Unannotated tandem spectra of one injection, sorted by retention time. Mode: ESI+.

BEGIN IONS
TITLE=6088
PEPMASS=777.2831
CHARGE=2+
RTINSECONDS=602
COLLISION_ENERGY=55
120.081 23
176.039 3
177.023 9
178.078 46
179.086 100
180.089 14
195.033 5
220.029 8
222.044 4
241.054 14
248.023 3
253.054 6
259.065 6
266.033 7
271.064 8
273.043 14
291.055 4
426.100 4
END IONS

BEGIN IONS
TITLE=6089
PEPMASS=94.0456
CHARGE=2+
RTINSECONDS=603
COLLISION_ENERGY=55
53.039 47
65.710 17
67.055 42
68.445 16
68.447 16
71.030 92
71.501 16
77.039 28
80.035 27
91.002 33
91.055 100
92.000 22
102.510 23
105.045 26
121.958 36
130.959 38
148.969 66
150.966 29
END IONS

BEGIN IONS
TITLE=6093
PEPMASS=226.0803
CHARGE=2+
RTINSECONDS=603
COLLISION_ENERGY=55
56.966 79
69.071 9
84.960 9
95.013 8
178.078 62
179.086 96
180.089 17
181.065 14
184.100 8
203.764 12
204.033 29
206.067 43
207.068 10
222.044 100
240.055 13
241.016 8
245.060 12
304.866 9
END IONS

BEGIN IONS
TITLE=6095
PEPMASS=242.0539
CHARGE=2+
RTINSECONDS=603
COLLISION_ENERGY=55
72.938 5
84.960 4
91.055 19
107.050 5
120.081 4
130.065 4
149.005 5
165.000 20
165.070 4
166.979 5
178.078 73
179.086 100
180.089 18
192.011 5
192.995 6
205.886 5
220.006 3
304.869 5
END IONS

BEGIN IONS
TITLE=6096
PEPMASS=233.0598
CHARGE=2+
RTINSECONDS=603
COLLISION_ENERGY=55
56.966 12
107.050 3
130.065 5
178.078 59
179.086 100
180.089 3
186.022 2
204.033 21
222.044 55
227.049 3
240.054 8
245.060 8
END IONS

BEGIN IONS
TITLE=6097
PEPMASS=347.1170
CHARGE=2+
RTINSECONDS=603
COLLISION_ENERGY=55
56.966 8
63.344 3
77.492 3
81.071 3
88.076 5
95.086 3
124.076 7
156.498 3
178.054 5
178.078 62
179.086 100
180.089 21
181.092 3
222.044 7
240.053 4
298.311 5
355.787 3
521.932 3
END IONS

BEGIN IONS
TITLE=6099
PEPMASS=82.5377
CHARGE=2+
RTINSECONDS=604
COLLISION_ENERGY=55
55.055 14
56.050 13
56.966 100
58.505 6
63.481 4
67.511 21
68.563 5
71.030 31
71.390 4
76.516 16
77.342 4
79.019 9
80.035 8
88.024 7
100.025 10
118.036 5
132.120 4
158.213 5
END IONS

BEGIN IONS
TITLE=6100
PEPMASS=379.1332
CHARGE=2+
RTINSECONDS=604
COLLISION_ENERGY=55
81.070 5
95.086 5
105.070 3
121.101 3
133.101 4
145.050 4
159.117 3
178.078 57
179.086 100
180.089 12
192.033 19
194.049 29
207.060 5
210.044 6
212.060 19
235.076 4
238.039 3
304.868 4
END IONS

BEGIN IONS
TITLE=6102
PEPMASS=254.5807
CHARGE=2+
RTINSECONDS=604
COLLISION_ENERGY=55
56.966 9
130.065 2
178.078 43
179.086 100
180.089 13
195.068 2
204.033 23
208.064 3
222.044 65
223.047 6
227.049 3
240.054 8
245.060 10
END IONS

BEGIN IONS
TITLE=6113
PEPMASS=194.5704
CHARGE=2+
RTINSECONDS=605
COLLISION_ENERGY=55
56.966 18
107.049 6
109.959 12
135.044 31
146.012 14
148.046 10
151.063 8
152.062 13
164.023 28
165.070 20
167.086 100
177.070 14
178.078 31
179.086 56
180.089 8
203.068 11
205.076 13
304.879 6
END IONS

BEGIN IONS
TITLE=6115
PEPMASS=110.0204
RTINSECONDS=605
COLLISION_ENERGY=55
65.983 25
66.074 26
67.055 69
68.953 51
86.993 29
87.005 60
92.050 40
100.025 55
105.004 100
END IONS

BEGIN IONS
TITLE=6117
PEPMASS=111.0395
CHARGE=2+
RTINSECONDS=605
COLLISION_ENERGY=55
66.038 49
66.050 38
68.579 33
70.943 74
71.446 31
71.638 35
77.005 36
88.005 68
96.531 47
97.010 41
98.008 36
115.964 40
156.831 32
161.739 32
167.111 35
173.142 34
203.680 75
203.692 100
END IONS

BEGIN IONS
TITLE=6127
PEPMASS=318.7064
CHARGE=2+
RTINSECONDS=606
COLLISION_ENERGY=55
56.966 100
69.071 11
81.071 22
91.055 12
93.070 17
95.086 24
97.992 26
107.086 19
109.102 17
116.002 15
121.102 11
133.101 11
135.117 10
178.078 75
179.086 98
180.089 11
241.054 11
273.043 15
END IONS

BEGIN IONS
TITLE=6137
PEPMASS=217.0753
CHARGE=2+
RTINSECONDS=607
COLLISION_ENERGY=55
56.966 27
138.994 5
141.995 7
158.049 4
160.065 5
170.049 3
178.078 50
179.086 100
180.089 13
188.060 7
206.070 2
206.872 3
END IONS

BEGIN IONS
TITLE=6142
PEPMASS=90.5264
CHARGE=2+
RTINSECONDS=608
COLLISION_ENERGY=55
56.966 2
65.039 4
68.851 3
68.868 3
71.627 2
72.045 100
72.938 5
76.516 2
77.852 2
81.342 3
87.005 9
88.956 2
98.513 3
113.171 2
113.964 26
115.964 6
131.974 7
133.975 2
END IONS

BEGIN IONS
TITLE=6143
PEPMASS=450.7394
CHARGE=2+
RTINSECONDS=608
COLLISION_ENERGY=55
70.066 2
165.070 4
176.038 4
178.054 6
178.078 35
179.086 100
180.089 13
196.065 2
204.034 4
222.044 12
240.054 4
245.060 2
255.086 3
304.874 2
END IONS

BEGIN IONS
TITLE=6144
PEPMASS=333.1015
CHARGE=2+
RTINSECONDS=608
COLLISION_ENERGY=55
56.966 9
81.071 3
88.076 4
95.086 2
110.061 14
133.101 2
176.038 3
178.054 5
178.078 58
179.086 100
180.089 13
192.033 3
207.454 3
222.044 7
240.054 3
241.054 3
273.044 4
304.867 3
END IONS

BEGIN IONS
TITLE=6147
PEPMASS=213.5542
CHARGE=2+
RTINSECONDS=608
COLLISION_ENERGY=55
56.966 23
66.118 3
68.758 3
77.959 3
84.960 6
97.425 3
177.022 2
178.078 95
179.086 100
180.089 16
203.377 11
203.389 4
204.033 32
222.044 75
223.047 6
240.054 11
245.060 8
304.870 9
END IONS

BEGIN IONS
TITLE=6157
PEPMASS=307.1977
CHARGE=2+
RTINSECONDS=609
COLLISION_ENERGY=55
55.055 10
56.966 12
57.071 29
71.086 22
81.071 17
93.070 9
107.050 36
107.086 9
163.112 12
164.107 52
165.127 14
178.078 31
179.085 42
192.138 78
194.118 100
195.121 27
219.174 9
250.181 11
END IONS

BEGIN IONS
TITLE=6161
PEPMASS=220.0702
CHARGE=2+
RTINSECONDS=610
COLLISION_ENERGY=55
81.071 5
91.055 5
93.070 4
95.086 5
107.086 6
119.086 4
159.117 4
178.078 61
179.086 100
180.089 14
183.033 5
192.033 79
193.037 6
194.049 12
201.044 4
210.044 31
212.060 6
233.060 5
END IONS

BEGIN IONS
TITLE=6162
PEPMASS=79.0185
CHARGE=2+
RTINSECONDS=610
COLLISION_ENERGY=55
53.003 28
56.966 61
59.829 17
65.811 18
72.938 31
74.267 18
76.516 22
77.419 20
79.022 36
84.004 18
89.638 19
90.949 29
95.050 100
102.997 20
105.045 49
113.964 29
130.379 23
154.150 22
END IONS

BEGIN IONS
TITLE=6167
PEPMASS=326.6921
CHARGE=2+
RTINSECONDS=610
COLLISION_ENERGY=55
72.938 28
81.070 27
90.948 14
93.071 18
95.086 26
107.086 23
109.102 23
113.964 100
119.086 26
121.101 18
131.974 34
133.102 14
145.101 14
147.117 14
154.990 21
159.117 16
179.086 23
202.074 30
END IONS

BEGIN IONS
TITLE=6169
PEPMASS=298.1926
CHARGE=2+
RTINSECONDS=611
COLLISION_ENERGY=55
56.966 100
69.071 16
81.071 29
93.070 27
95.086 40
97.992 19
105.070 16
107.086 27
109.102 23
119.086 17
121.102 14
131.086 11
133.101 18
135.117 11
147.117 14
161.133 10
178.078 20
179.086 40
END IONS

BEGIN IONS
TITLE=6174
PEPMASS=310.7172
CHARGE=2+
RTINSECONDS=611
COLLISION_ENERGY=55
69.071 21
81.070 31
93.070 26
95.086 31
100.025 100
105.070 19
107.086 31
109.102 32
118.035 27
119.086 27
121.101 22
123.041 35
133.101 20
149.060 18
159.117 18
173.133 15
178.077 17
179.086 57
END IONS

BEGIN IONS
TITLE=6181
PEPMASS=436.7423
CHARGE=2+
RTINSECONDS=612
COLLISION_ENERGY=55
81.071 4
93.071 4
95.086 6
105.070 5
107.086 7
109.102 4
119.086 6
121.101 5
133.101 4
145.101 5
147.117 5
159.117 5
178.078 37
179.086 100
180.089 12
192.033 6
194.049 17
212.060 9
END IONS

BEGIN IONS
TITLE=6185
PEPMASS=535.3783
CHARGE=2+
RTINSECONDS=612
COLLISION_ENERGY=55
81.071 23
93.070 41
95.086 37
107.086 52
109.102 34
119.086 21
121.102 28
133.101 21
135.117 24
147.117 21
159.117 20
179.086 30
495.315 30
501.325 44
513.325 62
514.328 21
531.336 100
532.339 25
END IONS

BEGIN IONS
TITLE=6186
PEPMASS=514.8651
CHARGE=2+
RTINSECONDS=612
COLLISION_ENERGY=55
81.071 33
93.070 53
95.086 55
105.070 42
107.086 65
109.102 53
119.086 36
121.102 45
133.101 36
135.117 31
145.101 25
159.117 28
178.078 44
179.086 100
501.325 48
513.325 65
531.336 85
532.339 31
END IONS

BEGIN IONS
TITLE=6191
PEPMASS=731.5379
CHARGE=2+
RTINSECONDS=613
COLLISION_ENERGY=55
105.070 19
107.086 34
109.102 24
119.086 29
121.102 28
133.101 22
135.117 20
145.101 21
147.117 20
159.117 26
161.133 19
179.086 33
483.315 20
495.314 31
501.325 49
513.325 73
531.336 100
532.340 31
END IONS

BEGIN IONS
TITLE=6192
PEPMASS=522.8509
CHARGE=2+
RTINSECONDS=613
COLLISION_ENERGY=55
81.071 16
93.070 11
95.086 37
105.070 14
107.086 24
109.101 23
119.086 18
121.101 11
133.102 12
135.117 14
138.055 10
145.101 14
159.117 13
178.078 44
179.086 100
180.089 16
204.670 20
304.870 12
END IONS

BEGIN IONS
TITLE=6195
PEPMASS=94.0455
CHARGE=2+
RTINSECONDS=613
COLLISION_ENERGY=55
53.039 39
55.055 13
65.844 11
67.055 78
68.505 10
71.030 32
77.039 11
81.034 11
91.002 20
91.055 100
92.502 11
102.510 14
105.045 21
121.958 30
130.958 27
148.969 42
150.966 18
171.985 10
END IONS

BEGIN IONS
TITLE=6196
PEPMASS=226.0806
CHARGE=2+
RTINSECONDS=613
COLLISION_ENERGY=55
56.966 51
69.071 19
84.960 30
95.086 29
134.096 22
157.101 20
169.101 18
171.117 23
178.078 52
179.086 100
183.117 26
185.132 22
203.124 64
204.033 17
206.066 29
209.129 18
222.044 55
304.873 53
END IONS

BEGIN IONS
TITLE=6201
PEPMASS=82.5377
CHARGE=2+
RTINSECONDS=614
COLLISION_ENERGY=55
55.055 17
56.050 5
56.966 100
67.511 16
68.451 5
68.484 4
71.030 34
71.267 5
71.530 5
76.516 14
77.505 6
79.018 4
80.035 8
82.538 9
92.015 4
100.025 12
118.704 5
160.979 5
END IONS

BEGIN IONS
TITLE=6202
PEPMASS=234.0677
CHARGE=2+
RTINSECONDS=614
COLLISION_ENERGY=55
56.966 14
93.070 5
95.086 4
107.086 4
119.086 4
121.101 4
133.101 4
147.117 4
178.078 65
179.086 100
180.089 18
202.145 9
204.033 22
222.044 64
223.047 5
240.054 10
245.060 8
304.881 4
END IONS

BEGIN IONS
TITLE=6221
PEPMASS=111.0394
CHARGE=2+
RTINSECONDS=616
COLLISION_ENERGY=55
51.330 28
53.334 28
60.172 27
63.316 31
68.561 33
70.942 73
71.265 30
86.993 38
96.531 65
105.536 65
113.583 29
153.198 29
181.485 31
195.392 30
196.893 26
203.685 100
203.697 76
END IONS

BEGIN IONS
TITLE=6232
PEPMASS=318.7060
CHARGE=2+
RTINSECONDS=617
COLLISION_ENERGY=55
56.966 100
81.070 21
93.070 19
95.086 24
97.992 21
105.070 11
107.086 18
109.102 15
119.086 10
121.102 13
133.101 12
135.117 10
147.117 11
159.117 11
161.049 9
203.026 9
230.150 17
239.155 15
END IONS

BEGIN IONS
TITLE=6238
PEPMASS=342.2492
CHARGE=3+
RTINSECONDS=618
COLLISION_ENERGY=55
81.070 54
84.081 22
93.070 13
95.086 16
102.092 33
104.908 13
107.086 13
119.086 14
120.058 100
121.101 11
122.055 14
123.117 53
145.050 37
179.086 20
202.107 49
203.824 13
283.263 53
284.266 12
END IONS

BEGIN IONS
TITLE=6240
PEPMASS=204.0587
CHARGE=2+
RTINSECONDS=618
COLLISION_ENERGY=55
56.966 34
61.011 16
89.043 56
95.086 26
105.070 18
109.102 13
113.964 19
119.086 21
133.101 16
146.060 15
147.117 20
178.078 61
179.086 100
180.089 12
241.054 47
255.033 18
259.064 19
273.043 59
END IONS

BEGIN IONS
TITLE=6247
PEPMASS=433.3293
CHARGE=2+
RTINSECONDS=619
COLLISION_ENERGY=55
81.071 17
84.081 14
95.086 7
99.045 12
102.092 24
115.039 8
123.117 21
145.050 15
146.049 7
159.065 13
164.059 8
165.070 7
178.078 41
179.086 100
180.089 13
202.107 17
216.124 8
311.294 25
END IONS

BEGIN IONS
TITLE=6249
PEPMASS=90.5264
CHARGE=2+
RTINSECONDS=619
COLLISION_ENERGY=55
61.902 11
63.007 17
65.039 32
65.928 13
68.655 12
71.332 11
71.379 14
72.045 81
72.938 26
74.385 14
87.005 26
88.405 13
98.512 18
100.355 12
113.964 100
115.965 14
131.975 27
156.162 11
END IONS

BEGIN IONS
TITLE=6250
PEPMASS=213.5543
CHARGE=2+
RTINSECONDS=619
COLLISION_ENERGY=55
56.966 22
84.960 18
102.971 6
143.086 6
157.102 9
165.070 10
166.078 10
171.117 9
178.078 94
179.086 100
180.089 22
204.033 17
206.598 6
222.044 52
223.047 4
240.055 9
245.059 6
304.875 5
END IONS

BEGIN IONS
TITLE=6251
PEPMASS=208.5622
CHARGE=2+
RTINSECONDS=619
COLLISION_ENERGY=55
56.966 9
70.066 3
81.071 3
93.070 4
107.050 7
117.960 7
136.007 3
152.063 8
153.070 32
154.018 14
165.070 5
172.028 21
178.078 48
179.086 75
180.089 7
181.065 100
190.039 6
205.890 5
END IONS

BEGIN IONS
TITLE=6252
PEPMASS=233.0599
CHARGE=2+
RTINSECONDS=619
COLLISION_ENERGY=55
56.966 10
95.086 5
107.049 7
107.086 5
119.086 5
121.101 6
130.065 13
145.101 4
165.070 6
178.078 59
179.086 100
180.089 10
202.843 13
204.033 11
222.044 27
261.054 5
273.043 6
304.880 5
END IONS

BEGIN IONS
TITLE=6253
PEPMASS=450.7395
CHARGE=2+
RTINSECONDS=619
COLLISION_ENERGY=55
162.078 3
165.070 3
176.039 3
178.054 5
178.078 40
179.086 100
180.089 14
204.034 3
222.044 10
240.054 3
246.024 5
END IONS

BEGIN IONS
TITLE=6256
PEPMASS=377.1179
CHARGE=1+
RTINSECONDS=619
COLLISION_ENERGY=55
56.966 15
57.071 7
152.062 10
153.070 35
178.078 75
179.086 100
180.089 11
181.065 89
197.060 12
205.896 9
222.045 7
241.054 16
273.043 21
304.866 8
313.102 10
342.104 12
359.107 27
377.118 9
END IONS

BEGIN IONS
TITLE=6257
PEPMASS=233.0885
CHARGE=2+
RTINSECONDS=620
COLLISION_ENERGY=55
56.966 9
91.055 5
105.070 4
107.049 8
119.086 5
130.065 8
159.117 4
165.070 9
178.078 65
179.086 100
180.089 12
204.034 10
215.180 4
222.044 28
240.055 4
243.044 5
245.061 4
261.055 5
END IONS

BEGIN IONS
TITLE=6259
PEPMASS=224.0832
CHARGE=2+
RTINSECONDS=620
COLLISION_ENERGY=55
56.966 32
61.011 5
84.960 5
87.027 6
89.043 23
93.070 11
155.975 5
162.026 6
165.055 5
178.078 50
179.086 100
180.037 6
180.089 9
202.075 6
241.054 18
255.033 6
259.064 7
273.044 22
END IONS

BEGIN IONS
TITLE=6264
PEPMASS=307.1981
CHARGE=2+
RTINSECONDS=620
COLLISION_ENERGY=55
56.966 29
57.071 17
71.410 16
79.055 20
81.071 26
93.071 17
95.086 17
105.070 22
109.065 29
113.964 20
164.107 28
165.128 49
178.078 45
179.086 73
192.138 27
194.118 18
202.166 100
304.879 47
END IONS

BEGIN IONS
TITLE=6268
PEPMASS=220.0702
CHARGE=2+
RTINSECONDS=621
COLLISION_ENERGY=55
56.966 4
93.070 4
95.086 5
107.086 5
119.086 3
121.102 3
178.078 62
179.086 100
180.089 14
183.033 5
192.033 78
193.037 6
194.049 11
201.043 4
203.143 4
210.044 31
212.060 5
233.060 5
END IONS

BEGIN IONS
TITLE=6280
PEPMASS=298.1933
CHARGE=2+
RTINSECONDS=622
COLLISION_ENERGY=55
55.055 25
56.966 84
57.071 26
69.071 36
81.071 45
93.070 33
95.086 47
105.070 24
107.086 55
109.102 41
121.102 35
133.101 23
135.117 21
147.117 20
178.078 54
179.086 100
180.089 30
207.538 27
END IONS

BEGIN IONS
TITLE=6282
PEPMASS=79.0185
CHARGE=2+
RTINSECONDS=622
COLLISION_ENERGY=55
53.040 30
56.966 54
66.670 29
68.300 30
68.318 34
71.135 36
71.177 32
80.791 25
90.167 36
95.050 100
113.964 50
115.965 26
END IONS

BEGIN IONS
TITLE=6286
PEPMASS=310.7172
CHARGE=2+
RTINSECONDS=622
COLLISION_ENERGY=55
69.071 26
81.071 34
91.055 20
93.070 39
95.086 42
100.025 100
107.086 33
109.102 27
118.035 30
119.086 20
121.102 32
123.041 45
133.101 17
135.117 19
149.060 21
178.078 27
179.086 98
282.115 25
END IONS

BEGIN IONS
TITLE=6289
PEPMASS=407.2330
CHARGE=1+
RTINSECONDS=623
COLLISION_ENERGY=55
56.966 7
61.045 2
70.066 41
165.070 6
177.070 3
178.078 60
179.086 100
180.089 9
205.066 3
213.150 2
241.054 7
242.057 2
255.033 3
259.064 5
273.044 12
274.047 3
278.049 3
348.918 2
END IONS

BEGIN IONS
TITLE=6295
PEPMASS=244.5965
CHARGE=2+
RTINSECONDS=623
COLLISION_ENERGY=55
56.966 27
120.081 3
156.070 3
172.065 5
174.080 8
178.078 38
179.086 100
180.089 12
184.065 4
192.091 2
202.075 10
220.086 2
END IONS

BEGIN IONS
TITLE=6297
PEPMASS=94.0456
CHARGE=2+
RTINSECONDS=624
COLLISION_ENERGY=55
53.039 46
60.964 21
65.850 19
67.055 100
68.571 20
71.030 80
71.398 23
71.418 21
74.404 23
82.538 30
88.305 21
88.575 19
91.002 33
91.055 90
105.045 32
121.958 32
130.958 55
148.969 69
END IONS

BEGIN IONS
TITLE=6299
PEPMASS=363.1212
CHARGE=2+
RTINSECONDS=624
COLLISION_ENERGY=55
56.966 11
81.071 9
105.070 7
107.086 8
133.102 6
147.117 6
159.117 10
178.078 70
179.086 100
180.089 11
192.033 14
194.049 19
206.018 7
206.028 9
210.044 10
212.060 8
241.054 7
304.878 10
END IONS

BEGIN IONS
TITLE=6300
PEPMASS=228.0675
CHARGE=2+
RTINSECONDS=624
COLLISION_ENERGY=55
56.966 11
69.071 4
86.097 5
95.086 6
107.050 21
108.057 5
121.065 4
150.984 6
165.000 8
165.070 8
178.078 62
178.979 5
179.086 100
180.089 18
180.995 7
196.990 5
202.752 17
304.872 12
END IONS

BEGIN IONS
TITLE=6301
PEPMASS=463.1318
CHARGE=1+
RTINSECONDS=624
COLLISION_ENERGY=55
56.966 8
81.004 3
81.071 4
165.070 91
166.079 6
170.076 3
178.078 74
179.086 100
180.089 16
239.015 28
243.738 3
264.011 5
268.990 20
269.026 10
271.005 4
286.999 5
309.071 3
428.499 4
END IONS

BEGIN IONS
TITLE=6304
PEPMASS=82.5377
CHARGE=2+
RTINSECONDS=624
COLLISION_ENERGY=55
55.055 19
56.050 32
56.966 100
58.505 8
58.678 4
60.958 4
65.777 5
67.511 20
68.380 4
68.401 4
71.030 23
71.189 4
71.530 6
76.516 7
77.366 4
80.035 5
88.024 4
100.025 4
END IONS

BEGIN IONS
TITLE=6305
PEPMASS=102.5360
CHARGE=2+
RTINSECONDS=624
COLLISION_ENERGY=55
69.790 13
74.024 16
74.097 37
77.039 14
78.998 27
79.948 13
84.814 13
95.050 34
97.008 100
120.024 17
148.595 14
153.460 15
177.716 13
181.534 13
191.975 14
201.449 16
204.049 28
204.060 29
END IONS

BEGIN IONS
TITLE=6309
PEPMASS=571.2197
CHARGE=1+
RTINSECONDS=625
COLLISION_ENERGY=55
56.966 11
57.071 7
65.884 8
165.070 8
177.023 8
178.078 63
179.086 100
180.089 12
192.033 6
226.012 7
241.053 14
269.115 7
273.043 16
455.337 7
554.295 7
END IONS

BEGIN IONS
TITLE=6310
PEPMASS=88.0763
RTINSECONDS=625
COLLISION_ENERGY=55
61.011 3
61.084 1
65.967 1
65.993 1
70.066 1
88.076 100
END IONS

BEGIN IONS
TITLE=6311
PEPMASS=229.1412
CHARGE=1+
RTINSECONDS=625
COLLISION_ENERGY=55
56.966 18
67.055 4
70.066 6
81.071 4
107.050 5
120.081 3
154.018 20
172.028 29
178.078 58
179.086 100
180.089 16
190.039 12
192.034 3
195.045 5
204.146 4
204.158 7
206.066 4
213.055 4
END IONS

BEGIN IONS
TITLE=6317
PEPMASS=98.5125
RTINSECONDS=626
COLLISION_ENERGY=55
55.076 5
56.943 9
56.966 100
70.965 5
72.938 15
73.981 5
88.072 5
91.892 5
END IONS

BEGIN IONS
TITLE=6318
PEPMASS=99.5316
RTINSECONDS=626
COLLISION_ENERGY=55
58.030 100
69.034 50
70.066 5
71.050 5
82.066 16
END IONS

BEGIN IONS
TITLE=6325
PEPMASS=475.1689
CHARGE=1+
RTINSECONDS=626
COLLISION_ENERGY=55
118.065 2
119.086 5
130.065 2
164.053 7
165.070 2
178.078 46
179.086 100
180.089 11
210.058 31
211.062 2
251.048 3
END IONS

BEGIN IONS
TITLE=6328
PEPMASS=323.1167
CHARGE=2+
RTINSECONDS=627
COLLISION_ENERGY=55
56.966 9
65.979 4
71.451 4
74.482 4
81.071 5
84.081 4
90.403 4
93.037 6
93.071 4
100.113 7
157.101 4
178.078 50
179.086 100
180.089 7
202.630 24
203.059 4
273.044 5
304.865 11
END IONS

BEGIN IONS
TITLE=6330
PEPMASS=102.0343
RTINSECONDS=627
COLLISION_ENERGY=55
59.033 51
70.038 33
70.905 26
95.050 39
97.008 100
END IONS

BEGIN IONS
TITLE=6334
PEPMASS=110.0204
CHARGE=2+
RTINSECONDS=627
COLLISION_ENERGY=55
63.548 35
66.026 34
67.055 67
68.658 34
68.953 48
71.519 42
71.622 33
81.137 35
86.993 67
87.005 46
88.778 34
96.531 49
100.025 52
105.004 100
113.964 45
137.514 35
190.537 35
208.971 55
END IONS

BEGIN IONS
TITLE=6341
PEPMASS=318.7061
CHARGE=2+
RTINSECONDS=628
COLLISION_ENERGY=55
56.966 100
67.055 12
81.071 21
93.070 16
95.086 24
97.992 27
105.070 13
107.086 17
109.102 17
119.086 14
121.102 16
133.101 13
135.117 13
159.117 14
178.078 12
179.086 21
203.439 15
239.156 11
END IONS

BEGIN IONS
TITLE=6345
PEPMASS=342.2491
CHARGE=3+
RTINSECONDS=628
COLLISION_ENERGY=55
80.027 7
81.071 48
84.081 19
88.022 15
95.086 16
99.044 8
102.092 32
120.058 100
122.055 17
123.117 43
145.050 32
178.078 7
179.086 16
191.143 10
193.089 21
202.108 46
283.263 42
340.321 12
END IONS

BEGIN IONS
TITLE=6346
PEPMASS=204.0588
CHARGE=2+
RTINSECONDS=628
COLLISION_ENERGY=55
56.966 25
61.011 9
72.938 10
89.043 36
105.070 10
113.964 30
118.065 8
131.975 17
132.081 12
144.081 100
146.060 21
149.023 19
178.078 53
179.086 72
180.089 10
241.054 24
259.064 10
273.043 32
END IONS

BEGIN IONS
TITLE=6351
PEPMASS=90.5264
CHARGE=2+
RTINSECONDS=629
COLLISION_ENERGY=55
56.966 12
60.939 7
65.039 11
65.972 8
65.983 7
68.729 9
71.305 7
72.938 24
87.005 21
88.005 10
96.010 7
98.513 12
108.959 9
113.964 100
115.965 28
116.972 8
131.975 21
154.990 10
END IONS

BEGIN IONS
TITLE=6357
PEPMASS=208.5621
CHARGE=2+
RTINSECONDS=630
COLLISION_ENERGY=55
56.966 12
70.066 5
107.049 8
117.960 7
123.974 3
152.062 7
153.070 26
154.018 17
165.070 10
172.028 29
178.078 54
179.086 95
180.089 8
181.065 100
190.039 10
192.033 4
206.436 4
304.879 4
END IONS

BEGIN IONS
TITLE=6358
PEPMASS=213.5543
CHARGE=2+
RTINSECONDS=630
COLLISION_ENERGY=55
55.055 5
56.966 23
72.082 4
84.960 17
111.008 3
165.070 4
178.078 85
179.086 100
179.114 3
180.089 16
204.033 16
208.663 5
222.044 50
223.047 5
227.049 5
240.055 8
245.060 7
304.873 4
END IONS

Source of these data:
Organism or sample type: Bacteroides thetaiotaomicron
Mass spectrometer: Thermo Q-Exactive HF
This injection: strain: ATCC 29148; material: microbial cells; method: Fmoc-derivatization-LC-HRMS; treatment: 13C-labelled inulin tracer; time: 24 h
Dataset: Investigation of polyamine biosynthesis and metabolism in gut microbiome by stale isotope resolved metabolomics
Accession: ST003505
